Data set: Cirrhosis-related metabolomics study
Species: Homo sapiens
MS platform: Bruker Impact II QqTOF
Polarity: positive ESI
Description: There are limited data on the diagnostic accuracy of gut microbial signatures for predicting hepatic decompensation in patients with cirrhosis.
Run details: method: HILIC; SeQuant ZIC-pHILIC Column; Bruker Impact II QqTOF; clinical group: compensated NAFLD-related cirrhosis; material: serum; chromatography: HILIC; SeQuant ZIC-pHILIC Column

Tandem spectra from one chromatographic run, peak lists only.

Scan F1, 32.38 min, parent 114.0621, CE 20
mz = np.array([70.0654])
I = np.array([999])

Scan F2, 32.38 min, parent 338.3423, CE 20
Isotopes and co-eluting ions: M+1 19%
mz = np.array([90.0549, 338.3405])
I = np.array([910, 999])

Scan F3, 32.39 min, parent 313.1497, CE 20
mz = np.array([91.0540, 149.0228, 311.2023])
I = np.array([999, 249, 462])

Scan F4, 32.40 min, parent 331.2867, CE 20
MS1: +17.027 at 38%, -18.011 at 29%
mz = np.array([91.0545, 149.0211])
I = np.array([999, 248])

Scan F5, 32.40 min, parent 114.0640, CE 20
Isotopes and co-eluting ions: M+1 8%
mz = np.array([70.0650, 114.0666])
I = np.array([900, 999])

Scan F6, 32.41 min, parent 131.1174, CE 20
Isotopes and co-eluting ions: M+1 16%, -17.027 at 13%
mz = np.array([86.0964])
I = np.array([999])

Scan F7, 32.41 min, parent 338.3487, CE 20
mz = np.array([338.3416])
I = np.array([999])

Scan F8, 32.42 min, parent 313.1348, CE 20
mz = np.array([91.0543, 149.0215, 311.2026])
I = np.array([999, 253, 284])

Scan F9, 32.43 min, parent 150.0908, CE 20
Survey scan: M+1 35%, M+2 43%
mz = np.array([150.0900])
I = np.array([999])

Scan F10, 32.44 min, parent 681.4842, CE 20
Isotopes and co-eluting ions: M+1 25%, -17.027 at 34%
mz = np.array([607.3895, 663.4531, 664.4559, 665.4624])
I = np.array([214, 999, 432, 153])

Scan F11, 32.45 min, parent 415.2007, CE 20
mz = np.array([119.0856])
I = np.array([999])

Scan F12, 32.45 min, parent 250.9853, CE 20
mz = np.array([196.9643, 223.9748, 241.9861, 250.9877])
I = np.array([572, 999, 736, 455])

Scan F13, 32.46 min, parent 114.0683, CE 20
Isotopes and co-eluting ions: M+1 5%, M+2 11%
mz = np.array([70.0651, 114.0664])
I = np.array([901, 999])

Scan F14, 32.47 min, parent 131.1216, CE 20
mz = np.array([86.0963])
I = np.array([999])

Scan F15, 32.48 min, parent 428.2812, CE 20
mz = np.array([119.0851, 135.0805, 155.0084, 313.2729, 393.2440, 415.2120])
I = np.array([999, 330, 610, 841, 726, 404])

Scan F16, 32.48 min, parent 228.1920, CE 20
mz = np.array([67.0538, 81.0695, 95.0852])
I = np.array([697, 453, 999])

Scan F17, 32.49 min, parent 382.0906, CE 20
mz = np.array([132.1017])
I = np.array([999])

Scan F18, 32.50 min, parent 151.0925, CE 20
mz = np.array([150.0913])
I = np.array([999])

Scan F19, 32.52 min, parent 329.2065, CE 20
mz = np.array([91.0538, 149.0210])
I = np.array([999, 322])

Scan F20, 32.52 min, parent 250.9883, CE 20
mz = np.array([196.9633, 223.9753, 241.9864, 250.9867])
I = np.array([665, 999, 740, 539])

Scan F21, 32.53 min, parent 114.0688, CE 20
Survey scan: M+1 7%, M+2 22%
mz = np.array([70.0651, 114.0660])
I = np.array([999, 943])

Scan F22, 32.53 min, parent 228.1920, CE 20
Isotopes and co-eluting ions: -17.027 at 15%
mz = np.array([67.0542, 95.0851])
I = np.array([557, 999])

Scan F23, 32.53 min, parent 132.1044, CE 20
mz = np.array([86.0965, 89.0704])
I = np.array([999, 148])

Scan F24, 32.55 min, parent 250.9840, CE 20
mz = np.array([196.9654, 223.9752, 241.9867])
I = np.array([627, 999, 962])

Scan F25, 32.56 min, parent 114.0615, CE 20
mz = np.array([70.0652])
I = np.array([999])

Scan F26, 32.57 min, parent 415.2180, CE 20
mz = np.array([119.0845])
I = np.array([999])

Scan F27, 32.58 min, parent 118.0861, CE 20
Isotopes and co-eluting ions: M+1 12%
mz = np.array([70.0654, 72.0809])
I = np.array([158, 999])

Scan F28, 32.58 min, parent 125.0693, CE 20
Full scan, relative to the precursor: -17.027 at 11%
mz = np.array([84.0451])
I = np.array([999])

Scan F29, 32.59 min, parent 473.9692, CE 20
mz = np.array([464.9533])
I = np.array([999])

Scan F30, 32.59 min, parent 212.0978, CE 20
mz = np.array([212.0943])
I = np.array([999])

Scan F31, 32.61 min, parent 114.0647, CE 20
mz = np.array([70.0652, 114.0668])
I = np.array([999, 638])

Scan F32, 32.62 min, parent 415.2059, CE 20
mz = np.array([119.0852, 135.0793])
I = np.array([999, 307])

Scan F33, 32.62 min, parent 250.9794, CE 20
mz = np.array([196.9645, 223.9750, 241.9850])
I = np.array([768, 999, 921])

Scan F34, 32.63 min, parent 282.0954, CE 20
mz = np.array([73.0286, 265.0033])
I = np.array([999, 842])

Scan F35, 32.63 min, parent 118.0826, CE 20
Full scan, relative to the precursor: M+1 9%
mz = np.array([72.0804])
I = np.array([999])

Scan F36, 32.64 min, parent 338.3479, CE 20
mz = np.array([90.0550, 338.3429])
I = np.array([551, 999])

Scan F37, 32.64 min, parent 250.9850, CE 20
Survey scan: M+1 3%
mz = np.array([196.9644, 223.9755, 241.9868, 250.9887])
I = np.array([473, 999, 770, 670])

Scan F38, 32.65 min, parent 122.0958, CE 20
mz = np.array([122.0951])
I = np.array([999])

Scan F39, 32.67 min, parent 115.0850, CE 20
mz = np.array([70.0654, 72.0804])
I = np.array([574, 999])

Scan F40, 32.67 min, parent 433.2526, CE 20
mz = np.array([119.0850, 120.0889, 135.0794, 415.2124, 416.2165])
I = np.array([999, 96, 362, 267, 138])

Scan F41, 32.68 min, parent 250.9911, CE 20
mz = np.array([196.9648, 223.9762, 241.9850])
I = np.array([669, 606, 999])

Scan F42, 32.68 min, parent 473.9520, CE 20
mz = np.array([473.9583])
I = np.array([999])

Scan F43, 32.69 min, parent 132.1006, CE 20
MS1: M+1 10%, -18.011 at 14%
mz = np.array([86.0963])
I = np.array([999])

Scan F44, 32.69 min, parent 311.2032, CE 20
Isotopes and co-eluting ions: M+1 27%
mz = np.array([91.0540, 149.0226, 311.2021])
I = np.array([999, 282, 306])

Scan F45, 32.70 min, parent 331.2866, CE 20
mz = np.array([91.0544, 149.0208])
I = np.array([999, 300])

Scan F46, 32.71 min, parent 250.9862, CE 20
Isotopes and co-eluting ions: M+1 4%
mz = np.array([196.9651, 223.9755, 241.9851, 250.9876])
I = np.array([690, 866, 999, 649])

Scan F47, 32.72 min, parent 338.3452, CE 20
mz = np.array([90.0550, 338.3422])
I = np.array([999, 896])

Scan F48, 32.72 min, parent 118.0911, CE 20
mz = np.array([72.0805])
I = np.array([999])

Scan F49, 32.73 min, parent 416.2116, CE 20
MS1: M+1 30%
mz = np.array([119.0856])
I = np.array([999])

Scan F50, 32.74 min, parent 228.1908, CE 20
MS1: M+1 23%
mz = np.array([67.0536, 81.0701, 95.0860, 97.1008, 109.1012])
I = np.array([424, 432, 999, 424, 558])

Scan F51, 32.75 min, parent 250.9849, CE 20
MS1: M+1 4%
mz = np.array([196.9632, 223.9753, 241.9873, 250.9868])
I = np.array([515, 999, 899, 604])

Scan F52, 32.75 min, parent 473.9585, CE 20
mz = np.array([464.9550, 473.9544])
I = np.array([842, 999])

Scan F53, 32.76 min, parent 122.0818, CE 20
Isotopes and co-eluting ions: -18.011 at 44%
mz = np.array([122.0957])
I = np.array([999])

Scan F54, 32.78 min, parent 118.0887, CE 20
mz = np.array([72.0804])
I = np.array([999])

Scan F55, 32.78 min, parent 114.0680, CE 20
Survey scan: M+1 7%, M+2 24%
mz = np.array([70.0650, 114.0668])
I = np.array([999, 890])

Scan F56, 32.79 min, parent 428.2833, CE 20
mz = np.array([119.0853, 135.0781, 313.2722, 393.2418, 415.2121])
I = np.array([999, 460, 740, 681, 470])

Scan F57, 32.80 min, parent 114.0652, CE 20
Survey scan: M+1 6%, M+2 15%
mz = np.array([70.0647, 114.0661])
I = np.array([666, 999])

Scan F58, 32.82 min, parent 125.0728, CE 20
mz = np.array([125.0703])
I = np.array([999])

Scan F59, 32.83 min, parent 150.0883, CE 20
mz = np.array([150.0905])
I = np.array([999])

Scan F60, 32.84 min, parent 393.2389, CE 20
mz = np.array([149.0225])
I = np.array([999])

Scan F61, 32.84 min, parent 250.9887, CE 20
mz = np.array([196.9649, 223.9750, 241.9875, 250.9855])
I = np.array([649, 999, 773, 567])

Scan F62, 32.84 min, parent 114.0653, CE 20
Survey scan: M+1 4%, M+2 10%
mz = np.array([70.0651, 114.0659])
I = np.array([870, 999])

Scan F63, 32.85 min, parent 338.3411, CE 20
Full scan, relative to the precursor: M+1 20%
mz = np.array([90.0538, 338.3427])
I = np.array([999, 752])

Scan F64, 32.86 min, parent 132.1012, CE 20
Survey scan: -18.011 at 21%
mz = np.array([86.0963])
I = np.array([999])

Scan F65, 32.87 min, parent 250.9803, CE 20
mz = np.array([196.9642, 223.9751, 241.9861])
I = np.array([728, 999, 966])

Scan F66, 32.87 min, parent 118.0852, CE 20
mz = np.array([72.0809])
I = np.array([999])

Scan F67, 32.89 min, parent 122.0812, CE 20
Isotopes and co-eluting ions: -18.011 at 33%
mz = np.array([122.0952])
I = np.array([999])

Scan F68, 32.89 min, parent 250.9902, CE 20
mz = np.array([196.9643, 223.9754, 241.9864, 250.9867])
I = np.array([520, 895, 999, 312])

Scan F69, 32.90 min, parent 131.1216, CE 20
mz = np.array([86.0961])
I = np.array([999])

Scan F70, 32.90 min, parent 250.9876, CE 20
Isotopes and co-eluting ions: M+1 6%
mz = np.array([196.9636, 223.9772, 241.9867, 250.9874])
I = np.array([527, 999, 960, 378])

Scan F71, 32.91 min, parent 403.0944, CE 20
mz = np.array([385.0840, 403.0925])
I = np.array([808, 999])

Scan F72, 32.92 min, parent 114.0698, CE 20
mz = np.array([70.0656, 114.0661])
I = np.array([999, 664])

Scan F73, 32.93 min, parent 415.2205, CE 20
mz = np.array([119.0849])
I = np.array([999])

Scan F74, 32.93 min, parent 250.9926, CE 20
mz = np.array([196.9645, 223.9758, 241.9861])
I = np.array([396, 999, 900])
